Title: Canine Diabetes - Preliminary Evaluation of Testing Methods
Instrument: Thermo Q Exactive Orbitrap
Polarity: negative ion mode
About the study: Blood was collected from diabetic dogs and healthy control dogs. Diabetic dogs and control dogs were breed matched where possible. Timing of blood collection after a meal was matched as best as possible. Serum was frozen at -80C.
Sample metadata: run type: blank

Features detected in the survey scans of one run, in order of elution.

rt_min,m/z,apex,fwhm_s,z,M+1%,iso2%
7.31,138.8602,3.4e4,11,-,-,-
7.31,116.9344,2.9e4,15,-,-,-
7.31,223.7981,2.9e4,7,-,-,-
7.32,179.0573,3.5e4,74,-,-,-
7.36,89.0240,1.5e5,11,-,-,-
7.36,140.0466,8.9e4,82,-,-,-
7.36,148.0516,6.2e4,68,-,-,-
7.36,91.0296,3.6e4,9,-,-,-
7.36,142.9750,2.8e4,197,-,-,-
7.37,121.0408,5.5e4,82,-,-,-
7.38,121.0520,2.8e4,59,-,-,-
7.39,107.0361,5.4e4,94,-,-,-
7.40,175.0622,3.4e4,49,-,-,-
7.40,149.0468,3.1e4,68,-,-,-
7.42,134.0361,7.2e4,80,-,-,-
7.43,88.9657,2.9e4,8,-,-,-
7.45,92.0250,1.6e5,24,-,-,-
7.45,89.0240,1.5e5,87,-,-,-
7.45,136.0517,1.4e5,93,-,-,-
7.45,91.0295,3.0e4,2,-,-,-
7.47,90.9801,3.2e4,16,-,-,-
7.49,163.0625,4.2e4,86,-,-,-
7.49,150.0673,2.5e4,73,-,-,-
7.52,154.9283,4.0e4,205,-,-,-
7.54,226.9276,5.8e4,215,-,-,-
7.57,91.0296,3.0e4,10,-,-,-
7.61,90.9808,3.1e4,7,-,-,-
7.70,93.0073,8.5e4,80,-,-,-
7.71,91.0296,3.1e4,21,-,-,-
7.72,72.9925,1.1e5,24,-,-,-
7.74,92.9745,4.3e4,19,-,-,-
7.75,90.9804,2.8e4,4,-,-,-
7.80,131.0715,4.6e4,48,-,-,-
7.80,98.0245,1.2e5,15,-,-,-
7.82,78.9584,3.7e4,139,-,-,-
7.85,203.0926,2.4e4,4,-,-,-
7.85,201.0770,3.0e4,11,-,-,-
7.86,159.0664,1.5e5,7,1,8,-
7.86,164.9570,1.6e5,312,-,-,-
7.91,92.9277,6.2e4,74,-,-,-
7.92,137.0243,3.1e4,14,-,-,-
7.93,154.8986,5.3e4,241,-,-,-
7.94,92.9745,4.3e4,13,-,-,-
7.97,359.0981,5.0e4,3,-,-,-
7.98,349.0695,4.5e4,3,-,-,-
7.98,230.9558,5.5e4,173,-,-,-
7.98,132.9462,2.8e4,209,-,-,-
8.00,89.9911,5.9e4,17,-,-,-
8.03,98.0245,1.1e5,15,-,-,-
8.04,91.0296,2.6e4,20,-,-,-
8.08,154.9742,6.6e4,210,-,-,-
8.11,203.0926,3.4e4,4,-,-,-
8.13,92.9276,6.4e4,12,-,-,-
8.13,94.9247,4.7e4,71,-,-,-
8.14,78.9584,2.6e4,2,-,-,-
8.14,92.9745,4.3e4,14,-,-,-
8.17,145.0870,6.5e4,16,-,-,-
8.18,93.0074,8.9e4,29,-,-,-
8.19,233.0068,2.5e4,13,-,-,-
8.22,90.9815,2.7e4,3,-,-,-
8.22,294.8851,3.2e4,166,-,-,-
8.23,186.1135,9.5e4,2,-,-,-
8.23,156.8954,4.1e4,237,-,-,-
8.26,98.0245,9.1e4,6,-,-,-
8.26,93.0075,8.1e4,5,-,-,-
8.33,78.9584,3.0e4,5,-,-,-
8.34,247.1186,9.0e4,4,1,12,-
8.34,93.0075,8.3e4,5,-,-,-
8.35,112.9536,2.5e4,43,-,-,-
8.35,98.0245,8.6e4,15,-,-,-
8.35,92.9276,6.5e4,13,-,-,-
8.37,92.9745,3.6e4,1,-,-,-
8.38,94.9247,5.0e4,23,-,-,-
8.41,92.9276,6.5e4,7,-,-,-
8.42,217.1082,2.5e4,4,-,-,-
8.43,93.0075,8.3e4,4,-,-,-
8.43,185.0819,2.7e4,6,-,-,-
8.43,481.2654,2.4e4,2,-,-,-
8.45,304.9139,1.6e5,242,-,-,-
8.45,372.9013,5.3e4,210,-,-,-
8.45,187.0976,5.3e4,9,-,-,-
8.46,92.9745,4.2e4,16,-,-,-
8.49,93.0075,8.7e4,8,-,-,-
8.49,92.9276,6.1e4,2,-,-,-
8.49,481.2653,4.6e4,3,1,29,-
8.49,471.2368,2.4e4,3,1,37,31
8.50,361.2232,1.5e5,5,1,21,-
8.50,226.9660,3.4e4,249,-,-,-
8.50,78.9585,3.1e4,21,-,-,-
8.54,92.9276,6.6e4,5,-,-,-
8.55,121.0296,1.4e5,60,-,-,-
8.56,263.0513,2.8e4,3,-,-,-
8.56,195.0638,1.6e5,3,1,8,-
8.56,257.0342,4.9e4,3,1,6,-
8.56,234.9115,3.9e4,209,-,-,-
8.62,98.0244,7.8e4,2,-,-,-
8.62,175.0974,8.7e4,11,1,10,-
8.63,93.0075,8.8e4,6,-,-,-
8.64,232.9146,1.1e5,277,-,-,-
8.65,98.0245,7.4e4,6,-,-,-
8.65,199.0974,2.7e4,4,-,-,-
8.67,94.9247,5.0e4,8,-,-,-
8.69,481.2650,3.0e4,2,-,-,-
8.69,92.9745,3.9e4,3,-,-,-
8.71,429.2105,4.9e4,3,1,21,-
8.73,217.1081,7.9e4,3,1,11,-
8.73,261.1342,4.6e4,3,1,19,-
8.73,145.0870,4.0e4,16,-,-,-
8.74,228.9938,7.7e4,23,-,-,-
8.74,187.0976,4.7e4,7,-,-,-
8.75,481.2653,5.9e4,2,1,33,-
8.75,471.2364,2.7e4,3,-,-,-
8.75,93.0075,9.3e4,11,-,-,-
8.75,239.0537,4.3e4,7,-,-,-
8.75,130.9656,3.5e4,229,-,-,-
8.75,90.9800,3.4e4,44,-,-,-
8.75,112.9538,2.6e4,53,-,-,-
8.77,157.0870,4.4e4,16,-,-,-
8.77,92.9276,6.4e4,5,-,-,-
8.77,98.0245,7.8e4,9,-,-,-
8.77,127.0764,3.8e4,7,-,-,-
8.78,78.9584,2.8e4,4,-,-,-
8.79,94.9247,4.7e4,6,-,-,-
8.79,243.9467,3.8e4,239,-,-,-
8.82,305.1604,4.4e4,2,-,-,-
8.82,347.1348,2.4e4,2,-,-,-
8.85,92.9276,6.9e4,7,-,-,-
8.86,200.1290,2.7e4,2,-,-,-
8.86,78.9585,2.7e4,10,-,-,-
8.87,201.1133,8.5e4,3,1,11,-
8.87,259.1185,4.2e4,2,-,-,-
8.88,113.0176,2.7e4,13,-,-,-
8.89,92.9745,3.9e4,15,-,-,-
8.92,94.9247,4.8e4,6,-,-,-
8.93,300.9020,4.1e4,242,-,-,-
8.93,92.9276,6.4e4,3,-,-,-
8.94,98.0245,7.3e4,6,-,-,-
8.96,89.0241,1.4e5,245,1,5,-
8.97,259.1184,3.3e4,3,-,-,-
8.99,185.0819,3.2e4,5,-,-,-
8.99,179.0348,2.8e4,6,-,-,-
9.00,231.1237,6.8e4,2,1,10,-
9.01,429.2105,6.7e4,5,1,20,-
9.03,93.0075,9.2e4,7,-,-,-
9.04,78.9585,2.5e4,5,-,-,-
9.04,98.0245,7.1e4,4,-,-,-
9.07,91.0295,2.5e4,8,-,-,-
9.09,98.0245,7.1e4,6,1,9,-
9.10,78.9584,2.4e4,5,-,-,-
9.11,159.1026,4.8e4,16,-,-,-
9.13,191.9459,2.5e4,243,-,-,-
9.14,149.0243,7.2e4,17,-,-,-
9.14,176.9521,4.0e4,254,-,-,-
9.14,130.9838,2.6e4,234,-,-,-
9.15,90.9811,3.1e4,4,-,-,-
9.15,93.0075,9.3e4,7,-,-,-
9.15,463.2551,3.3e4,6,1,28,-
9.18,178.9489,1.2e5,296,-,-,-
9.18,93.0075,8.9e4,2,-,-,-
9.18,98.0245,6.7e4,11,-,-,-
9.19,440.8887,2.8e4,187,-,-,-
9.19,91.0296,2.7e4,4,-,-,-
9.20,252.1367,4.3e4,2,-,-,-
9.20,159.9794,2.9e4,256,1,19,-
9.20,78.9584,2.6e4,7,-,-,-
9.21,93.0075,9.1e4,9,-,-,-
9.21,243.1236,1.6e5,2,1,13,-
9.21,92.9276,7.0e4,31,-,-,-
9.21,82.9714,5.9e4,286,-,-,-
9.22,253.1445,4.3e4,3,1,20,-
9.22,92.9745,3.5e4,3,-,-,-
9.22,287.0221,2.5e4,2,-,-,-
9.22,271.0499,1.3e5,2,1,10,-
9.22,277.0667,7.3e4,3,1,13,-
9.22,339.0373,3.9e4,3,-,-,-
9.22,125.0971,3.2e4,2,-,-,-
9.22,223.0741,3.1e4,2,-,-,-
9.23,245.0558,2.5e4,2,-,-,-
9.28,145.0870,1.3e5,10,1,8,-
9.29,229.1082,2.6e4,4,-,-,-
9.31,92.9745,3.5e4,7,-,-,-
9.31,160.9762,3.2e4,239,-,-,-
9.34,310.9309,1.4e5,279,1,7,-
9.34,78.9584,2.6e4,15,-,-,-
9.36,143.0713,2.7e4,25,-,-,-
9.37,170.9443,1.0e5,313,-,-,-
9.37,243.1236,8.0e4,2,1,13,-
9.37,98.0244,6.3e4,5,-,-,-
9.37,345.2280,3.8e4,2,1,20,-
9.37,199.0975,7.4e4,4,1,12,-
9.39,93.0075,9.1e4,4,-,-,-
9.39,94.9247,5.0e4,10,-,-,-
9.41,98.0244,6.2e4,2,-,-,-
9.41,92.9745,3.3e4,5,-,-,-
9.42,275.1501,2.8e4,2,-,-,-
9.43,345.2286,3.7e4,2,1,17,-
9.43,93.0075,8.9e4,3,-,-,-
9.43,320.8862,5.6e4,273,-,-,-
9.45,88.9877,1.6e5,2,-,-,-
9.45,214.1448,6.2e4,2,1,15,-
9.46,98.0245,6.5e4,4,-,-,-
9.47,148.9497,2.7e4,210,-,-,-
9.47,169.0871,5.1e4,6,-,-,-
9.47,255.0850,2.8e4,6,-,-,-
9.48,93.0075,8.9e4,3,-,-,-
9.49,227.0924,1.5e5,3,1,12,-
9.49,113.0173,2.7e4,23,-,-,-
9.50,411.2000,2.6e4,5,-,-,-
9.53,88.9877,1.4e5,6,-,-,-
9.54,154.0146,3.4e4,7,-,-,-
9.54,193.0503,2.8e4,4,-,-,-
9.58,243.1236,8.0e4,2,1,14,-
9.58,92.9276,6.7e4,9,-,-,-
9.58,83.0358,3.3e4,292,-,-,-
9.60,93.0075,9.2e4,9,-,-,-
9.61,92.9745,3.7e4,37,-,-,-
9.63,343.2124,1.1e5,3,1,21,-
9.64,122.0362,7.2e4,1,-,-,-
9.64,107.0362,6.1e4,1,-,-,-
9.64,172.8677,4.8e4,283,-,-,-
9.64,163.0625,4.5e4,1,-,-,-
9.64,152.0466,3.4e4,1,-,-,-
9.64,148.0515,3.4e4,1,-,-,-
9.64,140.0464,2.7e4,1,-,-,-
9.64,107.0442,2.5e4,1,-,-,-
9.66,93.0075,8.0e4,1,-,-,-
9.66,345.2283,2.4e4,3,-,-,-
9.67,88.9877,1.3e5,2,-,-,-
9.67,93.0075,8.8e4,5,-,-,-
9.67,189.1132,6.9e4,17,-,-,-
9.67,90.9801,3.4e4,38,-,-,-
9.67,112.9536,2.7e4,30,-,-,-
9.68,199.0975,4.7e4,3,1,8,-
9.68,227.0905,2.6e4,4,-,-,-
9.69,159.1026,1.5e5,4,1,11,-
9.69,237.1132,1.5e5,3,1,16,-
9.71,171.1027,7.0e4,16,1,13,-
9.72,467.2862,2.8e4,2,1,24,-
9.72,90.9816,2.6e4,4,-,-,-
9.75,140.0465,3.3e4,2,-,-,-
9.75,94.9247,5.3e4,188,-,-,-
9.76,163.0625,3.9e4,2,-,-,-
9.76,148.0516,3.5e4,2,-,-,-
9.76,152.0466,2.8e4,2,-,-,-
9.76,378.9182,5.4e4,261,-,-,-
9.76,113.0176,2.6e4,11,-,-,-
9.77,128.8779,2.6e4,233,-,-,-
9.79,122.0363,6.1e4,2,-,-,-
9.79,148.0516,3.5e4,2,-,-,-
9.79,107.0443,2.6e4,2,-,-,-
9.80,93.0075,9.4e4,3,-,-,-
9.81,244.9853,3.0e4,21,-,-,-
9.82,127.0764,3.6e4,7,-,-,-
9.82,107.0361,5.4e4,1,-,-,-
9.82,140.0465,2.6e4,1,-,-,-
9.83,93.0075,8.5e4,1,-,-,-
9.84,112.9536,2.8e4,18,-,-,-
9.85,93.0075,8.9e4,1,-,-,-
9.85,223.0951,8.8e4,2,1,13,-
9.86,93.0075,8.6e4,1,-,-,-
9.88,98.0245,6.7e4,8,1,4,-
9.90,113.0167,2.6e4,9,-,-,-
9.93,107.0361,1.6e5,1,-,-,-
9.93,145.0518,1.2e5,1,1,8,-
9.93,110.0359,1.2e5,1,-,-,-
9.93,163.0626,1.1e5,1,-,-,-
9.93,107.0250,1.0e5,1,-,-,-
9.93,134.0361,9.8e4,1,-,-,-
9.93,124.0516,9.4e4,1,-,-,-
9.93,131.0361,8.9e4,1,-,-,-
9.93,130.0411,8.9e4,1,-,-,-
9.93,125.0356,8.7e4,1,-,-,-
9.93,148.0516,8.4e4,1,-,-,-
9.93,98.0245,8.0e4,14,-,-,-
9.93,111.0200,7.6e4,1,-,-,-
9.93,152.0466,6.9e4,1,-,-,-
9.93,113.0355,6.9e4,1,-,-,-
9.93,140.0465,6.7e4,1,-,-,-
9.93,108.0202,6.6e4,1,-,-,-
9.93,95.0247,5.9e4,1,-,-,-
9.93,149.0468,5.8e4,1,-,-,-
9.93,121.0520,5.8e4,1,-,-,-
9.93,127.0513,5.3e4,1,-,-,-
9.93,126.0309,5.3e4,1,-,-,-
9.93,137.0356,5.1e4,8,-,-,-
9.93,141.0306,5.0e4,2,-,-,-
9.93,132.0568,4.9e4,1,-,-,-
9.93,175.0622,4.7e4,1,-,-,-
9.93,121.0408,4.7e4,1,-,-,-
9.93,133.0520,4.7e4,1,-,-,-
9.93,116.0353,4.6e4,1,-,-,-
9.93,161.0460,4.1e4,3,-,-,-
9.93,84.0086,4.1e4,1,-,-,-
9.93,123.0201,3.9e4,1,-,-,-
9.93,164.0466,3.7e4,1,-,-,-
9.93,123.0564,3.5e4,1,-,-,-
9.93,150.0672,3.5e4,1,-,-,-
9.93,82.0294,3.4e4,1,-,-,-
9.93,138.0672,3.3e4,1,-,-,-
9.93,179.0569,3.2e4,1,-,-,-
9.93,159.0673,3.2e4,1,-,-,-
9.93,99.0197,2.9e4,7,-,-,-
9.93,138.0311,2.8e4,1,-,-,-
9.93,156.9754,2.7e4,1,-,-,-
9.93,154.0620,2.7e4,1,-,-,-
9.93,200.9651,2.7e4,1,-,-,-
9.93,166.0622,2.6e4,2,-,-,-
9.93,193.0730,2.6e4,2,-,-,-
9.93,177.0779,2.6e4,1,-,-,-
9.93,150.0309,2.5e4,1,-,-,-
9.94,93.0074,9.7e4,9,-,-,-
9.96,213.0554,3.1e4,3,1,10,-
9.97,241.1080,1.1e5,2,1,13,-
9.97,163.0625,8.5e4,1,-,-,-
9.97,152.0465,5.1e4,1,-,-,-
9.97,121.0520,4.9e4,1,-,-,-
9.97,91.0296,3.9e4,25,-,-,-
9.97,166.0622,2.8e4,1,-,-,-
9.97,122.0361,1.5e5,1,-,-,-
9.97,149.0468,4.1e4,1,-,-,-
9.97,150.0672,4.0e4,1,-,-,-
9.97,239.0922,3.3e4,3,-,-,-
9.97,446.9058,2.4e4,213,-,-,-
9.99,138.0312,2.6e4,1,-,-,-
10.00,137.0244,1.3e5,11,1,5,-
10.00,155.0714,4.6e4,5,-,-,-
10.01,228.1603,9.5e4,2,1,12,-
10.03,193.0902,3.2e4,6,-,-,-
10.04,211.0975,4.5e4,3,-,-,-
10.04,171.1028,3.3e4,4,-,-,-
10.06,78.9585,2.6e4,110,-,-,-
10.09,93.0074,8.4e4,3,-,-,-
10.09,253.1080,4.1e4,5,1,22,-
10.09,112.9537,2.7e4,20,-,-,-
10.09,122.0361,8.1e4,2,-,-,-
10.14,309.1013,2.8e4,5,-,-,-
10.15,136.9098,5.7e4,351,-,-,-
10.19,239.0924,3.0e4,5,-,-,-
10.19,96.0087,3.1e4,199,-,-,-
10.20,533.1299,5.7e4,2,1,27,-
10.21,92.9745,3.5e4,112,-,-,-
10.22,90.9801,3.6e4,32,-,-,-
10.23,98.0245,8.6e4,66,-,-,-
10.24,93.0074,9.9e4,14,-,-,-
10.25,181.0871,3.5e4,4,-,-,-
10.26,159.1025,4.3e4,7,-,-,-
10.27,213.1132,6.4e4,2,1,12,-
10.28,155.0714,4.9e4,5,-,-,-
10.29,331.9998,2.7e4,8,-,-,-
10.29,264.0124,7.6e4,8,-,-,-
10.29,281.0026,4.6e4,7,-,-,-
10.29,181.0006,2.9e4,8,-,-,-
10.29,253.9835,2.6e4,7,-,-,-
10.30,180.0300,3.8e4,8,-,-,-
10.34,125.0356,6.9e4,89,-,-,-
10.34,225.1131,5.5e4,3,1,19,-
10.34,90.9800,3.5e4,38,-,-,-
10.35,123.0202,3.4e4,81,-,-,-
10.38,449.2758,1.4e5,2,1,28,-
10.38,439.2467,7.2e4,2,1,24,33
10.41,201.1133,2.8e4,7,-,-,-
10.41,211.0975,7.3e4,3,1,11,-
10.42,213.1131,2.8e4,3,-,-,-
10.43,93.0074,8.8e4,3,-,-,-
10.44,237.1108,4.8e4,2,1,14,-
10.44,285.1342,3.9e4,2,-,-,-
10.47,517.2629,3.6e4,2,1,26,-
10.47,94.9804,3.6e4,389,-,-,-
10.47,466.2656,3.4e4,2,1,28,-
10.48,107.0250,7.8e4,63,-,-,-
10.48,97.0404,3.6e4,88,-,-,-
10.48,82.0294,3.2e4,63,-,-,-
10.48,287.1501,3.0e4,2,-,-,-
10.48,166.0622,3.0e4,16,-,-,-
10.48,162.0672,2.4e4,48,-,-,-
10.49,171.1028,2.4e4,4,-,-,-
10.51,301.0718,9.4e4,2,1,20,-
10.51,122.0361,1.6e5,57,-,-,-
10.51,136.0516,1.6e5,63,1,7,-
10.51,145.0519,1.4e5,51,-,-,-
10.51,163.0625,1.2e5,45,-,-,-
10.51,140.0465,6.8e4,57,-,-,-
10.51,175.0622,4.5e4,45,-,-,-
10.51,121.0408,4.3e4,57,-,-,-
10.51,126.0309,4.3e4,53,-,-,-
10.51,164.0466,4.0e4,57,-,-,-
10.51,138.0308,2.8e4,56,-,-,-
10.51,113.0241,2.5e4,160,-,-,-
10.51,189.0780,2.5e4,52,-,-,-
10.51,191.0574,2.4e4,10,-,-,-
10.52,148.0516,8.5e4,58,-,-,-
10.52,108.0202,6.1e4,63,-,-,-
10.52,193.0731,2.6e4,11,-,-,-
10.52,329.2332,6.6e4,3,1,24,-
10.53,119.0251,4.5e4,136,-,-,-
10.54,217.0635,6.1e4,3,1,18,30
10.54,180.0790,3.8e4,3,-,-,-
10.55,310.1635,6.9e4,2,1,17,-
10.55,278.1527,2.4e4,2,-,-,-
10.55,173.1182,1.0e5,3,1,14,-
